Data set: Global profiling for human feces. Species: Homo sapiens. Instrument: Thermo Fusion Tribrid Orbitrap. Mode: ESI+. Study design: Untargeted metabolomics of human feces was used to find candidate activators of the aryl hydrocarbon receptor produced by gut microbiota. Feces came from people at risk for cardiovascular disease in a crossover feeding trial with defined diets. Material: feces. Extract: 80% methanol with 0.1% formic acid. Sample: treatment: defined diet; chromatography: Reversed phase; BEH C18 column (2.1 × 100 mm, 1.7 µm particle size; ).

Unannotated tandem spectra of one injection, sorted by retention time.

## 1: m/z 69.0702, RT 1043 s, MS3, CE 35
above 50% of base peak: 60.8436; 53.9296; 65.2516; 58.2367; 50.2811; 62.1548; 54.9574; 66.2751; 52.0534; 65.2603; 60.1090

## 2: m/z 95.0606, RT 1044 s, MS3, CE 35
above 50% of base peak: 95.0607
15-50%: 68.0500

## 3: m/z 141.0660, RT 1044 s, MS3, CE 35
above 50% of base peak: 95.0603; 141.0660; 84.9053; 70.5988

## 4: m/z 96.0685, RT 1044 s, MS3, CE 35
above 50% of base peak: 68.0500; 93.6395

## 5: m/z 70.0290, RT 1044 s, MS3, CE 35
above 50% of base peak: 53.8635; 70.0295; 52.1994; 66.7318; 68.2592; 51.5364; 54.4223; 52.6427; 58.9755; 56.7275; 58.5303; 56.3058; 66.3934

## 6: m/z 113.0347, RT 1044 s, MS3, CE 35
above 50% of base peak: 55.6794; 107.2986; 109.6080

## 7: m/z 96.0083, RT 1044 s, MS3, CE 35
above 50% of base peak: 71.4664

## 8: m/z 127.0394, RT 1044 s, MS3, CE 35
above 50% of base peak: 127.0396
15-50%: 82.0545

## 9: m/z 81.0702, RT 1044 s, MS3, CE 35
above 50% of base peak: 53.3795; 60.4253

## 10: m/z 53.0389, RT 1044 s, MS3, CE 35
above 50% of base peak: 51.0226; 50.7753; 51.3053; 51.0573

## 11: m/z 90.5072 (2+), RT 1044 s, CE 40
above 50% of base peak: 57.9351; 115.9641; 72.0812; 116.9723
15-50%: 97.0096; 178.2862; 133.9761; 108.5177; 178.2719; 109.5500; 102.3135; 129.2488; 151.7355; 133.9897; 121.2167

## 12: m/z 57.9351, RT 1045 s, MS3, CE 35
above 50% of base peak: 50.2488; 55.8413; 53.4519; 55.4946; 55.5580; 53.8449; 55.5202; 51.6963

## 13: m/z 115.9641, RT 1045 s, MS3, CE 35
above 50% of base peak: 74.9376; 58.7232; 51.9855; 68.5952; 73.3999; 79.3326; 67.0797; 113.3752; 76.0366; 74.8454; 57.2239; 50.5778; 104.2331; 64.7689; 54.0234; 79.6988; 87.8332; 104.2808

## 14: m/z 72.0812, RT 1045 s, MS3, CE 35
above 50% of base peak: 64.2705; 63.5438; 69.5202; 63.9245; 61.1147; 60.4905; 54.3370; 66.7992; 53.5139; 63.3851; 59.3539; 59.1873

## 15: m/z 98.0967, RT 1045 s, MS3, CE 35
above 50% of base peak: 98.0969; 70.0659; 75.2817; 50.2352; 70.4832

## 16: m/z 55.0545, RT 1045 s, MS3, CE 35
above 50% of base peak: 51.1601

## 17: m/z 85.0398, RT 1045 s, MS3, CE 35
above 50% of base peak: 60.1124; 57.9070

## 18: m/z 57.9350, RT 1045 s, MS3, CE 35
above 50% of base peak: 57.9351

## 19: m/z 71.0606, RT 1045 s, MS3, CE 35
above 50% of base peak: 71.0607
15-50%: 58.4099

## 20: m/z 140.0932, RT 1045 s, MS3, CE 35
above 50% of base peak: 140.0938; 71.0609; 52.3107

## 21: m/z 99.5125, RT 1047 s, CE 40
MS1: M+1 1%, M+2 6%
above 50% of base peak: 65.2483; 55.8985

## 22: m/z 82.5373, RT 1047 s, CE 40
above 50% of base peak: 75.0343; 63.0136; 62.3396; 66.8005

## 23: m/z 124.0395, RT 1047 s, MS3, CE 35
above 50% of base peak: 124.0395; 80.0500
15-50%: 78.0341
below 15%: 100.4178

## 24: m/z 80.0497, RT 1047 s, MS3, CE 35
above 50% of base peak: 80.0497
below 15%: 53.0390; 74.4539

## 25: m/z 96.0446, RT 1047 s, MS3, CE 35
above 50% of base peak: 96.0445
15-50%: 78.0341
below 15%: 68.0500; 54.1516; 65.0695

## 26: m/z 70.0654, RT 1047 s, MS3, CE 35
above 50% of base peak: 70.0653

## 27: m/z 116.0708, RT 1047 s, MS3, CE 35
above 50% of base peak: 76.7880; 114.1128; 57.9883; 86.8321

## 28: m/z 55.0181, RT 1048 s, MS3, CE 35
above 50% of base peak: 55.4699; 53.6206

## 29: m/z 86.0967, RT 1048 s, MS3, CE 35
above 50% of base peak: 66.7463; 78.4437

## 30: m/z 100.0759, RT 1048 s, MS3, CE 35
above 50% of base peak: 100.0755
15-50%: 56.0500

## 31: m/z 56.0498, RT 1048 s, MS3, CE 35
above 50% of base peak: 56.0497; 51.8227; 52.3080; 51.4030

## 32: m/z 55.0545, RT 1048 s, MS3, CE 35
above 50% of base peak: 52.7979; 50.9035

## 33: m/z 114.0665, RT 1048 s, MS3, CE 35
above 50% of base peak: 57.0894; 99.9619; 79.3385; 52.9755; 59.0464; 50.6584; 59.9796; 87.5759; 65.3390; 53.8358; 72.5237; 72.4610; 74.9204; 88.0662; 89.4917; 79.9051; 98.8651; 57.4096

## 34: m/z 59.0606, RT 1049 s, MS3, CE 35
above 50% of base peak: 50.0891; 53.4319; 51.1348; 50.1569; 54.5152; 53.8792; 57.5086; 56.9231

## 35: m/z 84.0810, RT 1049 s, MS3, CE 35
above 50% of base peak: 84.0810; 56.0497
below 15%: 55.0545; 82.0656; 67.0541; 52.6274

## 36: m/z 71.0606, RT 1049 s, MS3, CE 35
above 50% of base peak: 71.0606; 56.0371
15-50%: 55.0296; 56.5024

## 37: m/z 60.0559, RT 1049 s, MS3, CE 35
above 50% of base peak: 53.1488; 50.9392; 51.7274; 56.2362

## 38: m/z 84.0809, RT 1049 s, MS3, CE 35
above 50% of base peak: 69.9466; 71.8340; 55.2742; 62.4910; 75.9672; 77.8752; 63.7009; 73.9804; 80.5854; 55.7522; 73.8957; 76.2058; 52.6618

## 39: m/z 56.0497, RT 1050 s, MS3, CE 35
above 50% of base peak: 50.5047; 54.4279; 51.3122

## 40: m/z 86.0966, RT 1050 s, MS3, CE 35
above 50% of base peak: 86.0971
15-50%: 77.1953; 58.1955; 50.7974; 55.6419; 55.7528; 63.2818; 83.8006; 55.3555; 65.8267; 51.9944; 63.1067; 53.2336; 58.9981; 53.8410; 70.8188; 74.4702; 71.9265

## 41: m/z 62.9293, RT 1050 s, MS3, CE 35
above 50% of base peak: 62.9296; 53.7389
15-50%: 60.3116; 51.3557; 57.6563; 55.9521; 52.1852; 58.0272; 56.0391; 53.0331

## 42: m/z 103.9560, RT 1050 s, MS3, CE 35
above 50% of base peak: 92.1227; 75.9207

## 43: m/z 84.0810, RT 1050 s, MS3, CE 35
above 50% of base peak: 84.0809; 56.0497
below 15%: 55.0545; 70.5086; 50.7050; 64.3917

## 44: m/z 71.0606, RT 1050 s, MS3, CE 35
above 50% of base peak: 71.0606; 55.0295; 56.0377

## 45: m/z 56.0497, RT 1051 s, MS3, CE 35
above 50% of base peak: 50.6008; 50.7323; 50.7725; 53.3395; 50.2959; 51.7644; 52.3888

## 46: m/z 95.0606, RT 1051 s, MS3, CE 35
above 50% of base peak: 95.0605
15-50%: 68.0495

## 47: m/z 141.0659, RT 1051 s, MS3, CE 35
above 50% of base peak: 66.2625; 65.5191

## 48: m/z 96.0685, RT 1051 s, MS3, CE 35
above 50% of base peak: 68.0499; 96.0684

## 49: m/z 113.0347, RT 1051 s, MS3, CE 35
above 50% of base peak: 89.2075; 89.4458

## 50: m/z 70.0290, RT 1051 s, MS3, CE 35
above 50% of base peak: 67.3009; 55.5091; 54.5738; 64.1300; 57.5901; 54.0942; 70.0302; 62.5274; 53.6816; 65.5138; 54.2337; 60.8197; 58.4848; 52.9137

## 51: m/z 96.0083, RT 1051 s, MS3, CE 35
above 50% of base peak: 72.2618; 51.8137

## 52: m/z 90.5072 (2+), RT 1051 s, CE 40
above 50% of base peak: 57.9352; 115.9640; 72.0810
15-50%: 116.9721; 97.0098; 133.9744; 178.2870; 156.9913
below 15%: 106.0149; 74.9376; 69.3520; 85.1712

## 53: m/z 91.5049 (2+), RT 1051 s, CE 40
above 50% of base peak: 59.9305; 178.2754; 117.9598; 118.9677; 89.0023
15-50%: 100.9570; 156.2017

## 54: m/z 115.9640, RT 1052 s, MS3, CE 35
above 50% of base peak: 75.5001; 58.4252

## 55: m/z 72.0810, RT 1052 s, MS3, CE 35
above 50% of base peak: 67.6802; 57.4195; 60.7778; 63.9700; 55.2150; 62.4547; 53.0613; 51.5442; 52.0960; 68.5423; 55.5179; 61.8596; 57.3686

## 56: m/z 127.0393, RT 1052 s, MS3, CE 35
above 50% of base peak: 127.0390
15-50%: 112.1004

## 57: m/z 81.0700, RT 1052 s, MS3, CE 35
above 50% of base peak: 64.7928; 64.6867; 57.5154

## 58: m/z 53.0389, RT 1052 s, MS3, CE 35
above 50% of base peak: 50.5604

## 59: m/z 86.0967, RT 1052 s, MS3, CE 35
above 50% of base peak: 67.2549; 64.4576; 62.5319; 76.4732; 53.7706; 81.9356; 56.2947; 53.3188; 78.3386; 67.5531; 81.0601; 67.5622; 52.0760; 57.2107; 51.6859; 59.7453; 67.6955; 67.7881

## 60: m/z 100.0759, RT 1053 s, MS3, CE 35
above 50% of base peak: 100.0760; 56.0498
15-50%: 55.0559; 92.2401; 70.3180; 61.8338

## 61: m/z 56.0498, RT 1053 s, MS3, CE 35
above 50% of base peak: 50.4299; 56.0497; 53.3798; 54.2532; 54.3000; 50.5543

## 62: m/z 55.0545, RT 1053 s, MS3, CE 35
above 50% of base peak: 52.7450; 50.5959

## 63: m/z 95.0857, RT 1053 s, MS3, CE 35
above 50% of base peak: 72.5435; 59.7612; 59.5358

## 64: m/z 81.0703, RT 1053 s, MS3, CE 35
above 50% of base peak: 54.7437; 75.2094; 75.6250; 55.9633; 57.0796; 65.8031; 75.6348; 54.7312; 63.9843; 58.3105; 71.8467; 52.1221; 62.0207; 52.9121; 58.2338; 50.9166; 77.3074

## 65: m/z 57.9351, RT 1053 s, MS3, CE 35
above 50% of base peak: 57.9351; 54.5448

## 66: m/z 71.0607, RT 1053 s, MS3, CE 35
above 50% of base peak: 71.0607; 56.0373
15-50%: 55.0300

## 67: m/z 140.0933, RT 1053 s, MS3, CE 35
above 50% of base peak: 71.0602; 76.5039; 81.0875; 75.3491; 63.7658; 82.1805; 68.3187; 59.0995; 134.2408; 82.3193
15-50%: 70.6278; 129.1934; 77.1867; 120.0857; 99.6846; 116.1639; 108.7411; 133.7038

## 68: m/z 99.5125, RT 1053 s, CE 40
above 50% of base peak: 57.0451; 50.1753; 94.4389; 57.0624

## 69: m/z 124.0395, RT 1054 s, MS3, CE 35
above 50% of base peak: 124.0394; 80.0497
15-50%: 78.0341; 96.0453
below 15%: 118.8270; 113.8884; 69.0294

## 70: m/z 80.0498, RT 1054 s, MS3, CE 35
above 50% of base peak: 80.0497
15-50%: 53.0391
below 15%: 65.6141; 61.2479

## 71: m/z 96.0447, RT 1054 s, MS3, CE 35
above 50% of base peak: 96.0448
15-50%: 78.0341
below 15%: 68.0496; 55.1639; 60.3170

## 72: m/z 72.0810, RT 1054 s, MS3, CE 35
above 50% of base peak: 72.0809; 55.0549
15-50%: 56.0501

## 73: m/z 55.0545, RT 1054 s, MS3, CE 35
above 50% of base peak: 51.2432; 53.5430; 50.2897

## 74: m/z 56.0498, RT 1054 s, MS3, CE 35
above 50% of base peak: 51.8790; 54.5258
